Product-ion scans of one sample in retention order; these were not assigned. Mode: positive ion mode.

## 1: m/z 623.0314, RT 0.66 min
mz 289.9291, ab 71
mz 331.9413, ab 114
mz 351.9487, ab 91
mz 393.9617, ab 226
mz 413.9694, ab 131
mz 415.9648, ab 117
mz 455.9804, ab 197
mz 457.9767, ab 68
mz 475.9888, ab 214
mz 477.9835, ab 354
mz 540.0036, ab 985
mz 541.0061, ab 118
mz 558.0140, ab 315
mz 623.0316, ab 1000

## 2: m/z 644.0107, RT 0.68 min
mz 270.9103, ab 72
mz 325.2022, ab 1000
mz 326.2054, ab 312
mz 327.2188, ab 744
mz 328.2177, ab 190
mz 339.1800, ab 282
mz 340.1914, ab 150
mz 341.1978, ab 397
mz 342.2011, ab 117
mz 343.1747, ab 146
mz 343.2122, ab 100
mz 357.1867, ab 78
mz 602.0207, ab 118
mz 644.0042, ab 312

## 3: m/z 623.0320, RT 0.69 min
mz 331.9426, ab 108
mz 351.9485, ab 65
mz 353.9446, ab 46
mz 393.9618, ab 181
mz 413.9695, ab 119
mz 415.9666, ab 111
mz 455.9824, ab 162
mz 457.9796, ab 59
mz 475.9886, ab 176
mz 477.9853, ab 310
mz 540.0043, ab 810
mz 541.0062, ab 97
mz 558.0148, ab 269
mz 623.0319, ab 1000

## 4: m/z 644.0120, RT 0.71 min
mz 275.1127, ab 75
mz 317.1311, ab 66
mz 325.2022, ab 1000
mz 326.2039, ab 231
mz 327.2155, ab 708
mz 328.2277, ab 80
mz 339.1824, ab 258
mz 340.1899, ab 88
mz 341.1976, ab 464
mz 342.1992, ab 98
mz 343.2132, ab 228
mz 511.0800, ab 63
mz 602.0231, ab 139
mz 644.0023, ab 170

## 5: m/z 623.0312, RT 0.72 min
mz 289.9290, ab 67
mz 331.9435, ab 105
mz 351.9501, ab 82
mz 393.9630, ab 196
mz 413.9688, ab 133
mz 415.9671, ab 117
mz 455.9813, ab 182
mz 457.9782, ab 60
mz 475.9890, ab 201
mz 477.9834, ab 326
mz 540.0036, ab 980
mz 541.0074, ab 80
mz 558.0139, ab 297
mz 623.0315, ab 1000

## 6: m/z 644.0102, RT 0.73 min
mz 325.2020, ab 1000
mz 326.2037, ab 219
mz 327.2194, ab 512
mz 328.2215, ab 131
mz 329.2294, ab 81
mz 339.1836, ab 304
mz 340.1972, ab 90
mz 341.1978, ab 311
mz 342.2038, ab 117
mz 343.2110, ab 86
mz 355.2159, ab 65
mz 602.0214, ab 62
mz 623.0180, ab 53
mz 644.0139, ab 254

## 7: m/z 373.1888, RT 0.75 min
mz 100.9382, ab 85
mz 147.0129, ab 65
mz 183.0928, ab 75
mz 289.1223, ab 61
mz 308.9825, ab 67
mz 311.9355, ab 77
mz 317.1231, ab 110
mz 343.1754, ab 95
mz 353.1657, ab 90
mz 355.1725, ab 136
mz 355.9417, ab 62
mz 371.1714, ab 521
mz 371.2106, ab 81
mz 373.1884, ab 1000

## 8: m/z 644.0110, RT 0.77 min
mz 323.1860, ab 116
mz 325.2018, ab 1000
mz 326.2101, ab 275
mz 327.2157, ab 738
mz 328.2200, ab 166
mz 339.1818, ab 229
mz 340.1832, ab 151
mz 341.1563, ab 122
mz 341.1978, ab 403
mz 342.2046, ab 164
mz 343.2126, ab 152
mz 602.0186, ab 112
mz 622.0306, ab 146
mz 644.0089, ab 190

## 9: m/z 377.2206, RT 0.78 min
mz 107.0531, ab 73
mz 119.0551, ab 119
mz 130.9727, ab 78
mz 133.0730, ab 56
mz 143.0585, ab 60
mz 145.0742, ab 82
mz 147.0515, ab 73
mz 243.1294, ab 52
mz 317.1223, ab 116
mz 339.1855, ab 90
mz 357.1909, ab 78
mz 375.1674, ab 135
mz 375.2017, ab 344
mz 377.2202, ab 1000

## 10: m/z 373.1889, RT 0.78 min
mz 93.0357, ab 55
mz 109.0703, ab 67
mz 173.1072, ab 74
mz 183.0916, ab 55
mz 184.9931, ab 53
mz 199.1323, ab 60
mz 243.9187, ab 63
mz 247.9136, ab 111
mz 297.9721, ab 79
mz 317.1213, ab 149
mz 351.9459, ab 57
mz 355.1794, ab 120
mz 371.1746, ab 205
mz 373.1865, ab 1000

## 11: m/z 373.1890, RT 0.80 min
mz 93.0368, ab 73
mz 95.0151, ab 82
mz 123.0499, ab 79
mz 155.0562, ab 64
mz 169.0791, ab 108
mz 247.9173, ab 71
mz 297.9743, ab 79
mz 299.0793, ab 57
mz 317.1192, ab 110
mz 327.1923, ab 74
mz 355.1752, ab 57
mz 355.9458, ab 66
mz 371.1751, ab 339
mz 373.1909, ab 1000

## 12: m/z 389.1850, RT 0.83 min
mz 131.0557, ab 67
mz 163.0490, ab 75
mz 215.0488, ab 58
mz 287.1123, ab 80
mz 327.2194, ab 63
mz 331.1404, ab 82
mz 341.1673, ab 188
mz 343.1409, ab 355
mz 345.1551, ab 101
mz 357.1552, ab 140
mz 359.1801, ab 170
mz 371.1757, ab 124
mz 387.1701, ab 274
mz 389.1834, ab 1000

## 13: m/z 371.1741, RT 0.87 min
mz 93.0359, ab 45
mz 100.9380, ab 65
mz 119.0550, ab 44
mz 123.0520, ab 42
mz 145.0756, ab 58
mz 147.0921, ab 66
mz 157.0759, ab 51
mz 173.1123, ab 56
mz 185.1107, ab 53
mz 199.0495, ab 44
mz 313.9351, ab 48
mz 355.1812, ab 58
mz 369.1924, ab 97
mz 371.1729, ab 1000

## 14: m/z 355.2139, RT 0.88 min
mz 91.0194, ab 82
mz 93.0358, ab 64
mz 95.0120, ab 49
mz 105.0358, ab 50
mz 133.0739, ab 42
mz 149.0690, ab 73
mz 157.0738, ab 43
mz 173.1084, ab 43
mz 175.0879, ab 47
mz 180.0692, ab 47
mz 199.0838, ab 73
mz 254.0517, ab 42
mz 331.2021, ab 45
mz 355.2131, ab 1000

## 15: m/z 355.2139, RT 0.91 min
mz 121.0327, ab 41
mz 121.0704, ab 44
mz 131.0536, ab 72
mz 143.0557, ab 46
mz 145.0730, ab 108
mz 147.0526, ab 41
mz 156.9247, ab 42
mz 159.0907, ab 75
mz 161.0715, ab 42
mz 161.1124, ab 51
mz 165.0728, ab 48
mz 233.0730, ab 42
mz 339.1870, ab 45
mz 355.2137, ab 1000

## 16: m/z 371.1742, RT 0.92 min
mz 93.0354, ab 54
mz 95.0503, ab 51
mz 107.0519, ab 65
mz 119.0525, ab 86
mz 120.9493, ab 64
mz 121.0702, ab 59
mz 145.0721, ab 53
mz 161.1074, ab 50
mz 247.9200, ab 57
mz 269.9220, ab 50
mz 334.9350, ab 66
mz 369.1541, ab 62
mz 369.1884, ab 59
mz 371.1743, ab 1000

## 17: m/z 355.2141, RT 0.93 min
mz 93.0368, ab 79
mz 95.0505, ab 48
mz 105.0406, ab 59
mz 107.0532, ab 52
mz 119.0559, ab 70
mz 133.0330, ab 48
mz 135.0902, ab 48
mz 149.0688, ab 62
mz 161.0711, ab 48
mz 166.0554, ab 56
mz 171.0937, ab 50
mz 266.8897, ab 48
mz 339.1819, ab 55
mz 355.2132, ab 1000

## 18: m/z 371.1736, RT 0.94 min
mz 58.9201, ab 32
mz 100.9379, ab 41
mz 109.0697, ab 40
mz 119.0548, ab 39
mz 159.0918, ab 39
mz 171.0962, ab 38
mz 201.0689, ab 45
mz 227.0428, ab 32
mz 247.9156, ab 48
mz 311.1039, ab 31
mz 353.1640, ab 51
mz 359.1820, ab 37
mz 369.1970, ab 67
mz 371.1740, ab 1000

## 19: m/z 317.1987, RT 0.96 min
mz 93.0359, ab 376
mz 105.0371, ab 630
mz 107.0532, ab 475
mz 119.0545, ab 1000
mz 131.0571, ab 500
mz 133.0723, ab 566
mz 143.0570, ab 402
mz 145.0741, ab 732
mz 149.0690, ab 331
mz 157.0752, ab 442
mz 159.0910, ab 483
mz 161.0717, ab 337
mz 173.0714, ab 329
mz 173.1081, ab 332

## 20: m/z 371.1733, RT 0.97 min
mz 105.0370, ab 39
mz 119.0564, ab 50
mz 123.0134, ab 35
mz 133.0738, ab 49
mz 138.9580, ab 38
mz 143.0581, ab 34
mz 147.0879, ab 35
mz 157.0753, ab 44
mz 234.9156, ab 34
mz 353.1680, ab 52
mz 353.9418, ab 35
mz 355.1759, ab 47
mz 369.1639, ab 45
mz 371.1732, ab 1000

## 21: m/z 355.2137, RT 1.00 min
mz 93.0347, ab 82
mz 105.0373, ab 65
mz 121.0731, ab 49
mz 135.0890, ab 43
mz 143.0562, ab 49
mz 148.9926, ab 37
mz 159.0492, ab 46
mz 159.0913, ab 62
mz 161.0717, ab 79
mz 163.0474, ab 37
mz 189.0814, ab 45
mz 242.1099, ab 39
mz 353.1610, ab 78
mz 355.2126, ab 1000

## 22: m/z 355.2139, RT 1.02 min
mz 105.0377, ab 32
mz 145.0724, ab 40
mz 158.0859, ab 29
mz 161.0712, ab 29
mz 163.0908, ab 35
mz 165.0633, ab 30
mz 171.0958, ab 45
mz 173.1088, ab 51
mz 197.1071, ab 27
mz 202.9802, ab 28
mz 205.1036, ab 30
mz 353.1635, ab 52
mz 355.2142, ab 1000

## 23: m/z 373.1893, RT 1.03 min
mz 81.0356, ab 78
mz 100.9359, ab 61
mz 143.0596, ab 55
mz 145.0738, ab 83
mz 149.0694, ab 81
mz 191.0832, ab 75
mz 247.9178, ab 87
mz 276.9689, ab 66
mz 307.9767, ab 80
mz 315.1425, ab 69
mz 329.1567, ab 74
mz 355.1757, ab 78
mz 371.1752, ab 678
mz 373.1893, ab 1000

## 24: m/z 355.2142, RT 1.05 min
mz 95.0154, ab 41
mz 109.0339, ab 34
mz 117.0389, ab 64
mz 119.0531, ab 44
mz 133.0712, ab 64
mz 145.0733, ab 34
mz 159.0553, ab 36
mz 180.0754, ab 40
mz 181.0796, ab 58
mz 183.0919, ab 36
mz 187.0859, ab 32
mz 225.1490, ab 36
mz 353.1868, ab 33
mz 355.2133, ab 1000

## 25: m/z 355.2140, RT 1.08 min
mz 105.0372, ab 44
mz 119.0541, ab 39
mz 133.0752, ab 68
mz 145.0741, ab 46
mz 146.0445, ab 62
mz 171.1030, ab 47
mz 185.0751, ab 52
mz 187.0924, ab 46
mz 196.9919, ab 46
mz 225.0260, ab 43
mz 260.9155, ab 40
mz 333.8392, ab 53
mz 353.1649, ab 83
mz 355.2134, ab 1000

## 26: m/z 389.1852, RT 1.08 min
mz 165.0666, ab 85
mz 237.0594, ab 84
mz 258.0680, ab 80
mz 287.1178, ab 104
mz 299.1454, ab 207
mz 341.1232, ab 122
mz 341.1690, ab 151
mz 343.1396, ab 287
mz 345.1605, ab 108
mz 359.1804, ab 377
mz 371.1807, ab 151
mz 372.1766, ab 107
mz 387.1703, ab 452
mz 389.1842, ab 1000

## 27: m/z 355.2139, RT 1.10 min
mz 95.0164, ab 36
mz 95.0506, ab 39
mz 105.0377, ab 49
mz 107.0495, ab 31
mz 145.0714, ab 48
mz 161.0302, ab 35
mz 173.0279, ab 37
mz 182.0872, ab 34
mz 192.0906, ab 35
mz 195.0571, ab 40
mz 301.1271, ab 46
mz 307.1028, ab 32
mz 311.0663, ab 37
mz 355.2142, ab 1000

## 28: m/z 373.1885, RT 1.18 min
mz 93.0373, ab 77
mz 119.0563, ab 79
mz 157.0737, ab 90
mz 159.0931, ab 78
mz 209.1117, ab 116
mz 247.9151, ab 131
mz 298.9816, ab 82
mz 311.9286, ab 117
mz 329.9451, ab 109
mz 357.1524, ab 105
mz 357.1854, ab 97
mz 359.1725, ab 109
mz 371.1724, ab 237
mz 373.1905, ab 1000

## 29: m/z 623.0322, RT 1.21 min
mz 289.9287, ab 59
mz 331.9423, ab 95
mz 351.9504, ab 71
mz 393.9616, ab 173
mz 413.9695, ab 120
mz 415.9650, ab 121
mz 455.9807, ab 169
mz 457.9798, ab 51
mz 475.9890, ab 184
mz 477.9838, ab 339
mz 540.0036, ab 873
mz 541.0048, ab 96
mz 558.0148, ab 283
mz 623.0319, ab 1000

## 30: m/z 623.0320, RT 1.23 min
mz 289.9299, ab 54
mz 331.9432, ab 104
mz 351.9504, ab 69
mz 393.9618, ab 179
mz 413.9714, ab 122
mz 415.9653, ab 114
mz 455.9821, ab 167
mz 457.9787, ab 54
mz 475.9893, ab 167
mz 477.9849, ab 340
mz 540.0037, ab 882
mz 541.0058, ab 99
mz 558.0148, ab 259
mz 623.0316, ab 1000

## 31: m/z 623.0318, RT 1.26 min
mz 289.9291, ab 54
mz 331.9416, ab 103
mz 351.9502, ab 79
mz 393.9626, ab 172
mz 413.9702, ab 103
mz 415.9653, ab 126
mz 455.9819, ab 159
mz 457.9786, ab 52
mz 475.9896, ab 182
mz 477.9854, ab 311
mz 540.0034, ab 839
mz 541.0050, ab 96
mz 558.0150, ab 274
mz 623.0320, ab 1000

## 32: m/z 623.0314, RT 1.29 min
mz 289.9282, ab 60
mz 331.9425, ab 91
mz 351.9489, ab 67
mz 393.9629, ab 190
mz 413.9703, ab 116
mz 415.9658, ab 112
mz 455.9826, ab 181
mz 457.9792, ab 51
mz 475.9889, ab 182
mz 477.9847, ab 325
mz 540.0034, ab 870
mz 541.0080, ab 113
mz 558.0149, ab 281
mz 623.0320, ab 1000

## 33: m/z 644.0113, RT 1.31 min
mz 291.1433, ab 450
mz 292.1456, ab 139
mz 325.2029, ab 1000
mz 326.2073, ab 214
mz 327.2168, ab 888
mz 328.2211, ab 156
mz 329.1238, ab 89
mz 339.1850, ab 490
mz 341.1958, ab 465
mz 342.1986, ab 183
mz 343.2104, ab 132
mz 357.2014, ab 95
mz 602.0189, ab 187
mz 644.0111, ab 350

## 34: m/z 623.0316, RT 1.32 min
mz 289.9294, ab 60
mz 331.9415, ab 93
mz 351.9496, ab 67
mz 393.9613, ab 206
mz 413.9698, ab 120
mz 415.9656, ab 127
mz 455.9817, ab 174
mz 457.9805, ab 58
mz 475.9894, ab 192
mz 477.9849, ab 336
mz 540.0033, ab 854
mz 541.0075, ab 77
mz 558.0151, ab 259
mz 623.0317, ab 1000

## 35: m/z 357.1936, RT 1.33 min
mz 95.0506, ab 116
mz 107.0154, ab 49
mz 131.0569, ab 51
mz 141.0440, ab 85
mz 142.0479, ab 50
mz 143.0566, ab 69
mz 157.0732, ab 66
mz 159.0925, ab 113
mz 189.0822, ab 55
mz 190.9903, ab 51
mz 301.1358, ab 55
mz 355.1788, ab 235
mz 355.2147, ab 725
mz 357.1928, ab 1000

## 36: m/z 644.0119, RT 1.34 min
mz 325.2024, ab 1000
mz 326.2018, ab 168
mz 327.2180, ab 454
mz 328.2216, ab 143
mz 329.2338, ab 92
mz 331.1384, ab 82
mz 339.1793, ab 229
mz 341.1955, ab 223
mz 342.2014, ab 79
mz 343.2158, ab 85
mz 345.2301, ab 75
mz 602.0235, ab 73
mz 622.0295, ab 77
mz 644.0150, ab 318

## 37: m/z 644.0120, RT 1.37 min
mz 325.2019, ab 1000
mz 326.2081, ab 255
mz 327.1813, ab 76
mz 327.2160, ab 750
mz 328.2230, ab 165
mz 330.2288, ab 64
mz 339.1847, ab 302
mz 340.1828, ab 99
mz 341.2001, ab 465
mz 342.2057, ab 83
mz 343.2116, ab 76
mz 602.0189, ab 141
mz 622.0260, ab 71
mz 644.0084, ab 291

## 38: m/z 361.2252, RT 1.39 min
mz 93.0346, ab 99
mz 107.0514, ab 90
mz 119.0555, ab 122
mz 121.0352, ab 119
mz 133.0724, ab 213
mz 135.0515, ab 112
mz 157.0732, ab 97
mz 159.0571, ab 88
mz 159.0949, ab 100
mz 169.0756, ab 88
mz 171.0907, ab 100
mz 359.1718, ab 330
mz 359.2068, ab 490
mz 361.2242, ab 1000

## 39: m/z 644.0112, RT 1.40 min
mz 119.0544, ab 60
mz 325.2019, ab 1000
mz 326.2040, ab 390
mz 327.2173, ab 648
mz 328.2207, ab 238
mz 339.1777, ab 245
mz 340.1800, ab 63
mz 341.1977, ab 483
mz 342.1977, ab 62
mz 343.1843, ab 103
mz 343.2118, ab 115
mz 602.0201, ab 192
mz 622.0261, ab 68
mz 644.0165, ab 265

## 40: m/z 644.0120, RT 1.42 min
mz 323.1876, ab 98
mz 325.2026, ab 1000
mz 326.2053, ab 327
mz 327.2190, ab 792
mz 328.2205, ab 132
mz 329.1265, ab 108
mz 339.1813, ab 208
mz 340.1874, ab 118
mz 341.1974, ab 349
mz 342.2001, ab 140
mz 343.1803, ab 111
mz 343.2069, ab 149
mz 602.0262, ab 179
mz 644.0106, ab 365

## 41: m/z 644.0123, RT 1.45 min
mz 325.2010, ab 1000
mz 326.2025, ab 246
mz 327.2180, ab 442
mz 328.2162, ab 52
mz 329.1230, ab 96
mz 329.2082, ab 65
mz 339.1829, ab 248
mz 340.1881, ab 54
mz 341.1990, ab 483
mz 342.2017, ab 131
mz 343.1760, ab 84
mz 602.0186, ab 76
mz 622.0190, ab 51
mz 644.0117, ab 189

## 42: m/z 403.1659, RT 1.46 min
mz 96.9942, ab 252
mz 105.0379, ab 190
mz 119.0549, ab 307
mz 130.9727, ab 197
mz 145.0748, ab 183
mz 239.1620, ab 357
mz 241.0556, ab 240
mz 283.0960, ab 195
mz 285.1828, ab 334
mz 305.1238, ab 195
mz 319.1391, ab 213
mz 342.1982, ab 208
mz 344.2114, ab 201
mz 369.1592, ab 1000

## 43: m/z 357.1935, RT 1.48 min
mz 90.9414, ab 45
mz 91.0193, ab 42
mz 95.0526, ab 41
mz 105.0389, ab 80
mz 129.0397, ab 68
mz 131.0576, ab 61
mz 145.0719, ab 55
mz 151.0880, ab 47
mz 195.0956, ab 40
mz 331.0735, ab 38
mz 339.1874, ab 45
mz 355.1758, ab 276
mz 355.2127, ab 649
mz 357.1938, ab 1000

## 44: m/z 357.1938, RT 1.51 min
mz 91.0189, ab 45
mz 95.0525, ab 43
mz 119.0155, ab 40
mz 119.0564, ab 45
mz 133.0733, ab 38
mz 141.0623, ab 50
mz 143.0584, ab 73
mz 145.0726, ab 65
mz 169.0762, ab 83
mz 183.0956, ab 55
mz 215.1218, ab 59
mz 355.1783, ab 328
mz 355.2150, ab 552
mz 357.1935, ab 1000

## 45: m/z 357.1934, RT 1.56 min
mz 81.0345, ab 36
mz 95.0510, ab 28
mz 105.0397, ab 31
mz 121.0729, ab 43
mz 123.0489, ab 25
mz 155.0585, ab 37
mz 175.0860, ab 30
mz 180.0706, ab 27
mz 190.9772, ab 26
mz 214.9376, ab 24
mz 328.1768, ab 25
mz 355.1797, ab 216
mz 355.2118, ab 438
mz 357.1938, ab 1000

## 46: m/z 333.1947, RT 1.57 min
mz 93.0368, ab 452
mz 107.0543, ab 695
mz 119.0553, ab 1000
mz 133.0728, ab 619
mz 143.0578, ab 405
mz 145.0748, ab 839
mz 147.0542, ab 526
mz 149.0697, ab 618
mz 157.0740, ab 397
mz 161.0714, ab 635
mz 173.0728, ab 459
mz 173.1077, ab 510
mz 175.0870, ab 394
mz 185.1105, ab 443

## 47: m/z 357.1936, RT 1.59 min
mz 93.0353, ab 12
mz 107.0517, ab 10
mz 109.0690, ab 11
mz 133.0746, ab 10
mz 137.0680, ab 11
mz 145.0763, ab 23
mz 169.0744, ab 9
mz 171.0975, ab 10
mz 204.1221, ab 14
mz 317.1709, ab 9
mz 341.2003, ab 12
mz 355.1806, ab 61
mz 355.2148, ab 140
mz 357.1937, ab 1000

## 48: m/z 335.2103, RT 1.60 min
mz 105.0369, ab 706
mz 107.0532, ab 705
mz 119.0555, ab 811
mz 121.0715, ab 757
mz 133.0729, ab 784
mz 145.0740, ab 1000
mz 149.0694, ab 941
mz 157.0744, ab 736
mz 159.0906, ab 777
mz 161.0715, ab 756
mz 169.0769, ab 664
mz 173.0714, ab 823
mz 189.1044, ab 833
mz 299.1857, ab 671

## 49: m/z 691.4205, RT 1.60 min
mz 355.2142, ab 159
mz 356.2173, ab 45
mz 357.1934, ab 1000
mz 358.1971, ab 207
mz 359.2060, ab 40

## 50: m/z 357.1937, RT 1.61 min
mz 79.0193, ab 12
mz 105.0378, ab 16
mz 117.0401, ab 12
mz 119.0555, ab 13
mz 131.0580, ab 14
mz 143.0571, ab 18
mz 145.0354, ab 11
mz 155.0537, ab 11
mz 161.0719, ab 12
mz 173.0712, ab 14
mz 342.2354, ab 12
mz 355.1788, ab 50
mz 355.2137, ab 141
mz 357.1931, ab 1000

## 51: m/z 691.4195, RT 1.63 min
mz 355.1774, ab 53
mz 355.2129, ab 273
mz 356.2174, ab 41
mz 357.1933, ab 1000
mz 358.1976, ab 266
mz 359.2029, ab 56
mz 373.1878, ab 37
mz 375.2073, ab 25

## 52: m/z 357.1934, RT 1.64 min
mz 107.0523, ab 24
mz 129.0431, ab 26
mz 133.0731, ab 27
mz 143.0607, ab 20
mz 155.0559, ab 22
mz 173.0709, ab 33
mz 179.0625, ab 23
mz 188.8970, ab 24
mz 214.8963, ab 21
mz 313.2082, ab 24
mz 339.1835, ab 33
mz 355.1820, ab 171
mz 355.2125, ab 359
mz 357.1927, ab 1000

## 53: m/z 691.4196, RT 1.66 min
mz 341.1974, ab 77
mz 355.1429, ab 79
mz 355.1776, ab 188
mz 355.2133, ab 844
mz 356.2169, ab 193
mz 357.1937, ab 1000
mz 358.1963, ab 216
mz 359.2098, ab 223
mz 369.1550, ab 104
mz 371.1760, ab 93
mz 372.1801, ab 65
mz 373.1862, ab 262
mz 375.2025, ab 259
mz 389.1875, ab 86

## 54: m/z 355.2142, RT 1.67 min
mz 105.0395, ab 38
mz 107.0511, ab 38
mz 119.0537, ab 55
mz 131.0541, ab 62
mz 132.0619, ab 37
mz 135.0527, ab 39
mz 143.0582, ab 45
mz 144.0626, ab 61
mz 149.0696, ab 48
mz 161.1095, ab 42
mz 183.0899, ab 35
mz 211.1326, ab 37
mz 291.1008, ab 35
mz 355.2136, ab 1000

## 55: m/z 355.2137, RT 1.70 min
mz 109.0667, ab 52
mz 119.0543, ab 46
mz 122.0395, ab 46
mz 130.9733, ab 35
mz 133.0705, ab 54
mz 135.0496, ab 37
mz 143.0600, ab 39
mz 160.1024, ab 37
mz 163.0902, ab 45
mz 175.0855, ab 37
mz 287.0446, ab 45
mz 329.1888, ab 34
mz 339.1790, ab 50
mz 355.2140, ab 1000

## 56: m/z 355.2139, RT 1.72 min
mz 123.0492, ab 48
mz 125.0644, ab 42
mz 135.0577, ab 51
mz 145.0677, ab 41
mz 147.0927, ab 50
mz 173.0720, ab 43
mz 175.0834, ab 43
mz 180.9969, ab 47
mz 197.1118, ab 40
mz 228.9196, ab 41
mz 313.1905, ab 45
mz 337.1704, ab 51
mz 353.1687, ab 65
mz 355.2144, ab 1000

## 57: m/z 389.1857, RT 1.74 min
mz 133.0745, ab 96
mz 251.0377, ab 57
mz 257.1128, ab 54
mz 285.1675, ab 74
mz 289.1260, ab 70
mz 309.1236, ab 92
mz 341.1660, ab 197
mz 343.1385, ab 54
mz 343.2136, ab 52
mz 359.1773, ab 222
mz 371.1818, ab 99
mz 387.1693, ab 341
mz 387.2020, ab 212
mz 389.1843, ab 1000

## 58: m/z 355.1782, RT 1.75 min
mz 93.0349, ab 71
mz 107.0525, ab 119
mz 131.0567, ab 69
mz 133.0731, ab 98
mz 143.0594, ab 72
mz 145.0735, ab 69
mz 157.0774, ab 95
mz 159.0931, ab 61
mz 163.0892, ab 108
mz 175.0941, ab 77
mz 200.0938, ab 68
mz 303.1709, ab 64
mz 353.1622, ab 112
mz 355.1795, ab 1000

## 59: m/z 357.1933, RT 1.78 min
mz 90.9429, ab 55
mz 95.0508, ab 38
mz 123.0521, ab 43
mz 131.0585, ab 53
mz 145.0744, ab 41
mz 147.0572, ab 40
mz 155.0636, ab 56
mz 157.0735, ab 40
mz 192.8858, ab 40
mz 193.0533, ab 41
mz 337.1674, ab 49
mz 355.1786, ab 245
mz 355.2131, ab 486
mz 357.1934, ab 1000

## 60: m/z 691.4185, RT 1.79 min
mz 355.1781, ab 75
mz 355.2137, ab 307
mz 356.2172, ab 91
mz 357.1940, ab 1000
mz 358.1975, ab 225
mz 359.2075, ab 94
mz 361.2213, ab 24
mz 373.1905, ab 43
mz 375.2036, ab 26

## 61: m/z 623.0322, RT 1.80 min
mz 289.9297, ab 59
mz 331.9416, ab 101
mz 351.9490, ab 73
mz 393.9622, ab 188
mz 413.9699, ab 134
mz 415.9650, ab 113
mz 455.9826, ab 168
mz 457.9795, ab 52
mz 475.9904, ab 187
mz 477.9839, ab 345
mz 540.0035, ab 874
mz 541.0063, ab 94
mz 558.0151, ab 281
mz 623.0322, ab 1000

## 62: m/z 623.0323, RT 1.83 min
mz 289.9286, ab 48
mz 331.9420, ab 102
mz 351.9490, ab 71
mz 393.9621, ab 183
mz 413.9694, ab 101
mz 415.9655, ab 116
mz 455.9827, ab 169
mz 457.9780, ab 46
mz 475.9897, ab 194
mz 477.9848, ab 314
mz 540.0043, ab 802
mz 541.0052, ab 84
mz 558.0153, ab 266
mz 623.0316, ab 1000

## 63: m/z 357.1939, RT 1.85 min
mz 81.0361, ab 72
mz 143.0569, ab 73
mz 149.0692, ab 70
mz 150.9754, ab 55
mz 161.1091, ab 58
mz 163.0473, ab 56
mz 176.9152, ab 70
mz 188.8935, ab 58
mz 197.1124, ab 71
mz 200.0988, ab 63
mz 201.1054, ab 57
mz 355.1818, ab 311
mz 355.2140, ab 857
mz 357.1933, ab 1000

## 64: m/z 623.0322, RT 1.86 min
mz 289.9290, ab 54
mz 331.9428, ab 82
mz 351.9514, ab 74
mz 393.9616, ab 177
mz 413.9699, ab 131
mz 415.9658, ab 118
mz 455.9829, ab 172
mz 457.9802, ab 52
mz 475.9898, ab 182
mz 477.9856, ab 302
mz 540.0037, ab 836
mz 541.0057, ab 106
mz 558.0152, ab 264
mz 623.0319, ab 1000

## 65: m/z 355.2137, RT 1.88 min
mz 117.0401, ab 61
mz 119.0570, ab 52
mz 121.0716, ab 48
mz 123.0875, ab 47
mz 136.0570, ab 44
mz 151.0824, ab 38
mz 157.0736, ab 59
mz 158.0765, ab 39
mz 177.0617, ab 45
mz 179.0824, ab 38
mz 249.0879, ab 43
mz 337.1768, ab 57
mz 353.1605, ab 78
mz 355.2146, ab 1000

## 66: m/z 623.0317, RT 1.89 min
mz 289.9276, ab 61
mz 331.9418, ab 87
mz 351.9481, ab 65
mz 393.9618, ab 177
mz 413.9680, ab 120
mz 415.9658, ab 125
mz 455.9811, ab 150
mz 457.9778, ab 53
mz 475.9892, ab 185
mz 477.9843, ab 309
mz 540.0038, ab 825
mz 541.0072, ab 83
mz 558.0157, ab 276
mz 623.0315, ab 1000

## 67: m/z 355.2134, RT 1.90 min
mz 95.0527, ab 59
mz 108.0213, ab 53
mz 119.0549, ab 60
mz 121.0704, ab 63
mz 145.0748, ab 89
mz 151.0847, ab 73
mz 161.0712, ab 54
mz 163.0858, ab 71
mz 164.0893, ab 82
mz 171.0932, ab 124
mz 199.1262, ab 88
mz 355.2126, ab 1000

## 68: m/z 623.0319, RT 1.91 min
mz 289.9281, ab 53
mz 331.9424, ab 115
mz 351.9485, ab 68
mz 393.9627, ab 190
mz 413.9693, ab 129
mz 415.9653, ab 118
mz 455.9808, ab 172
mz 457.9766, ab 65
mz 475.9896, ab 194
mz 477.9843, ab 326
mz 540.0040, ab 857
mz 541.0066, ab 96
mz 558.0160, ab 284
mz 623.0314, ab 1000

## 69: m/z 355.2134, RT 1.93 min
mz 105.0371, ab 70
mz 119.0558, ab 90
mz 151.0892, ab 49
mz 153.0656, ab 67
mz 161.0689, ab 65
mz 177.0667, ab 52
mz 187.1268, ab 74
mz 291.1151, ab 59
mz 353.1974, ab 59
mz 355.2122, ab 1000

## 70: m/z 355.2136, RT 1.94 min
mz 90.9430, ab 38
mz 119.0539, ab 46
mz 121.0729, ab 51
mz 145.0729, ab 47
mz 151.0871, ab 59
mz 153.0641, ab 47
mz 159.0934, ab 46
mz 166.0468, ab 37
mz 173.0715, ab 53
mz 191.0885, ab 39
mz 216.9078, ab 38
mz 223.1321, ab 37
mz 321.1567, ab 38
mz 355.2128, ab 1000

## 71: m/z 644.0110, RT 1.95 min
mz 325.2020, ab 1000
mz 326.2034, ab 264
mz 327.1775, ab 106
mz 327.2170, ab 757
mz 328.2190, ab 120
mz 339.1807, ab 381
mz 340.1920, ab 95
mz 341.1980, ab 489
mz 342.1954, ab 67
mz 343.1775, ab 77
mz 343.2152, ab 84
mz 357.1968, ab 68
mz 602.0222, ab 123
mz 644.0106, ab 441

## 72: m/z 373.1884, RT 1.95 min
mz 185.1090, ab 59
mz 187.1247, ab 59
mz 227.1618, ab 65
mz 243.9267, ab 88
mz 247.9174, ab 69
mz 250.8971, ab 69
mz 297.9756, ab 111
mz 311.9323, ab 64
mz 327.1423, ab 82
mz 341.1584, ab 114
mz 355.1846, ab 81
mz 355.9407, ab 61
mz 371.1733, ab 295
mz 373.1913, ab 1000

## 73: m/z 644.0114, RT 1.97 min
mz 325.2017, ab 1000
mz 326.2020, ab 104
mz 327.2177, ab 570
mz 328.2195, ab 259
mz 339.1800, ab 388
mz 340.1881, ab 102
mz 341.1987, ab 479
mz 342.2044, ab 95
mz 343.1775, ab 87
mz 343.2076, ab 101
mz 345.2294, ab 56
mz 373.1578, ab 71
mz 602.0262, ab 103
mz 644.0161, ab 270

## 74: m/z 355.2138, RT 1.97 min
mz 90.9424, ab 37
mz 107.0515, ab 40
mz 109.0322, ab 44
mz 121.0688, ab 33
mz 131.0572, ab 37
mz 161.9769, ab 33
mz 215.1212, ab 34
mz 339.1777, ab 50
mz 353.1588, ab 53
mz 355.2129, ab 1000

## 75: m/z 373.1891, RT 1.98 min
mz 84.9923, ab 199
mz 95.0536, ab 82
mz 100.9366, ab 75
mz 149.0679, ab 64
mz 161.0713, ab 108
mz 189.0722, ab 59
mz 195.1568, ab 129
mz 247.9159, ab 109
mz 271.9184, ab 69
mz 297.1947, ab 110
mz 327.1442, ab 71
mz 341.1591, ab 87
mz 371.1764, ab 338
mz 373.1880, ab 1000

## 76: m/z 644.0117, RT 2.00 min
mz 325.2024, ab 1000
mz 326.2061, ab 207
mz 327.2184, ab 598
mz 328.2188, ab 140
mz 329.2099, ab 63
mz 339.1858, ab 199
mz 340.1841, ab 60
mz 341.1956, ab 393
mz 342.1975, ab 70
mz 343.1816, ab 103
mz 343.2144, ab 151
mz 355.2190, ab 73
mz 602.0180, ab 133
mz 644.0096, ab 197

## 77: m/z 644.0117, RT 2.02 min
mz 311.1830, ab 155
mz 323.1868, ab 100
mz 324.1925, ab 83
mz 325.2009, ab 1000
mz 326.2009, ab 164
mz 327.2167, ab 753
mz 328.2192, ab 252
mz 339.1832, ab 340
mz 341.1965, ab 436
mz 342.1987, ab 81
mz 343.2107, ab 146
mz 344.2168, ab 90
mz 602.0134, ab 182
mz 644.0145, ab 252

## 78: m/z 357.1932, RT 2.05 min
mz 99.0127, ab 26
mz 107.0528, ab 35
mz 119.0547, ab 40
mz 133.0736, ab 29
mz 147.0880, ab 37
mz 157.0759, ab 66
mz 159.0158, ab 30
mz 159.0543, ab 35
mz 187.1223, ab 28
mz 221.0686, ab 32
mz 299.1817, ab 39
mz 355.1761, ab 277
mz 355.2133, ab 355
mz 357.1930, ab 1000

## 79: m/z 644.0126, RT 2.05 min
mz 311.1854, ab 81
mz 325.2010, ab 1000
mz 326.2047, ab 245
mz 327.1787, ab 100
mz 327.2164, ab 468
mz 328.2210, ab 192
mz 329.2010, ab 89
mz 339.1842, ab 171
mz 341.1967, ab 490
mz 342.2000, ab 91
mz 343.2108, ab 89
mz 357.1915, ab 120
mz 602.0280, ab 160
mz 644.0139, ab 348

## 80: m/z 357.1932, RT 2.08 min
mz 107.0539, ab 18
mz 119.0625, ab 17
mz 124.9662, ab 17
mz 145.0707, ab 28
mz 147.0531, ab 27
mz 161.0659, ab 15
mz 161.1045, ab 15
mz 183.0620, ab 16
mz 185.0704, ab 16
mz 185.1117, ab 15
mz 213.1107, ab 19
mz 355.1773, ab 116
mz 355.2126, ab 248
mz 357.1932, ab 1000

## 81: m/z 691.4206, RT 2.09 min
mz 355.1780, ab 81
mz 355.2143, ab 149
mz 356.1826, ab 22
mz 356.2179, ab 61
mz 357.1934, ab 1000
mz 358.1984, ab 225
mz 359.2037, ab 78
mz 373.1922, ab 27
mz 375.2049, ab 28

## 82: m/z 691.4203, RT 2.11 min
mz 355.1775, ab 116
mz 355.2126, ab 189
mz 356.1826, ab 27
mz 356.2168, ab 75
mz 357.1935, ab 1000
mz 358.1971, ab 218
mz 359.2071, ab 85
mz 371.1766, ab 21
mz 373.1868, ab 23
mz 375.2060, ab 37

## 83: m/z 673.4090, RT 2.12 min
mz 325.2029, ab 61
mz 327.2154, ab 28
mz 339.1811, ab 61
mz 341.1980, ab 64
mz 353.1654, ab 34
mz 355.1819, ab 190
mz 355.2145, ab 722
mz 356.1798, ab 36
mz 356.2172, ab 196
mz 357.1935, ab 1000
mz 358.1952, ab 284
mz 359.2077, ab 64
mz 371.1751, ab 42
mz 373.1893, ab 76

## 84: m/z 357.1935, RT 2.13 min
mz 93.0365, ab 26
mz 131.0578, ab 25
mz 133.0717, ab 25
mz 135.0903, ab 25
mz 143.0394, ab 23
mz 161.0677, ab 32
mz 181.0780, ab 23
mz 209.1127, ab 27
mz 213.0726, ab 25
mz 223.0433, ab 27
mz 339.1825, ab 25
mz 355.1787, ab 223
mz 355.2132, ab 424
mz 357.1936, ab 1000

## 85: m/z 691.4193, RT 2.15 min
mz 341.1988, ab 85
mz 355.1757, ab 298
mz 355.2137, ab 554
mz 356.1862, ab 70
mz 356.2172, ab 185
mz 357.1942, ab 1000
mz 358.1975, ab 153
mz 359.2082, ab 247
mz 361.2347, ab 65
mz 371.1739, ab 185
mz 373.1908, ab 296
mz 375.2047, ab 141
mz 389.1838, ab 89
mz 391.1995, ab 68

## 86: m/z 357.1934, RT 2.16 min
mz 91.0203, ab 61
mz 93.0368, ab 91
mz 107.0525, ab 51
mz 117.0364, ab 47
mz 155.0618, ab 62
mz 159.0908, ab 55
mz 162.8923, ab 70
mz 169.0779, ab 51
mz 173.1043, ab 68
mz 259.1135, ab 45
mz 341.1642, ab 62
mz 355.1773, ab 403
mz 355.2141, ab 1000
mz 357.1926, ab 946

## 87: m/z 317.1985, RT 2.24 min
mz 93.0359, ab 529
mz 105.0374, ab 1000
mz 107.0525, ab 773
mz 119.0554, ab 913
mz 121.0712, ab 649
mz 131.0567, ab 819
mz 133.0723, ab 992
mz 143.0579, ab 547
mz 145.0746, ab 924
mz 149.0692, ab 684
mz 155.0584, ab 518
mz 159.0912, ab 610
mz 161.0712, ab 829
mz 171.0922, ab 524

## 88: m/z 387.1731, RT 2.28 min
mz 171.0900, ab 258
mz 180.0785, ab 267
mz 199.0074, ab 279
mz 275.1094, ab 291
mz 313.1318, ab 261
mz 315.1598, ab 264
mz 325.1982, ab 343
mz 326.2036, ab 261
mz 341.1674, ab 727
mz 343.1809, ab 543
mz 359.1831, ab 804
mz 360.1804, ab 334
mz 385.1903, ab 463
mz 387.1707, ab 1000

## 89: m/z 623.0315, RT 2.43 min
mz 289.9293, ab 51
mz 331.9426, ab 106
mz 351.9493, ab 65
mz 393.9620, ab 174
mz 413.9698, ab 115
mz 415.9659, ab 94
mz 455.9808, ab 148
mz 457.9788, ab 54
mz 475.9896, ab 191
mz 477.9845, ab 283
mz 540.0037, ab 833
mz 541.0068, ab 75
mz 558.0145, ab 260
mz 623.0325, ab 1000

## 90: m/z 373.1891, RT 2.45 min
mz 121.0704, ab 86
mz 125.9659, ab 68
mz 161.0698, ab 94
mz 183.0944, ab 84
mz 243.9181, ab 85
mz 301.1624, ab 80
mz 315.1438, ab 114
mz 325.1290, ab 160
mz 326.1361, ab 86
mz 331.1754, ab 71
mz 331.9442, ab 72
mz 371.1729, ab 219
mz 371.2120, ab 83
mz 373.1874, ab 1000

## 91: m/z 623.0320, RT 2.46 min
mz 289.9287, ab 59
mz 331.9421, ab 108
mz 351.9507, ab 64
mz 393.9623, ab 201
mz 413.9700, ab 113
mz 415.9654, ab 131
mz 455.9819, ab 159
mz 457.9782, ab 55
mz 475.9888, ab 178
mz 477.9857, ab 330
mz 540.0036, ab 860
mz 541.0040, ab 88
mz 558.0145, ab 298
mz 623.0317, ab 1000

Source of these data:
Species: Sarcophyton trocheliophorum
Instrument: maXis
Material: soft coral crude extract
Latitude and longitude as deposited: 7.08 N, 134.26 E
Extract: dichloromethane-methanol (1:1)
Method: C18 reverse phase, ESI positive, maXis
Setting: Turtle Cove
Dataset: Sarcophyton coral samples from Palau
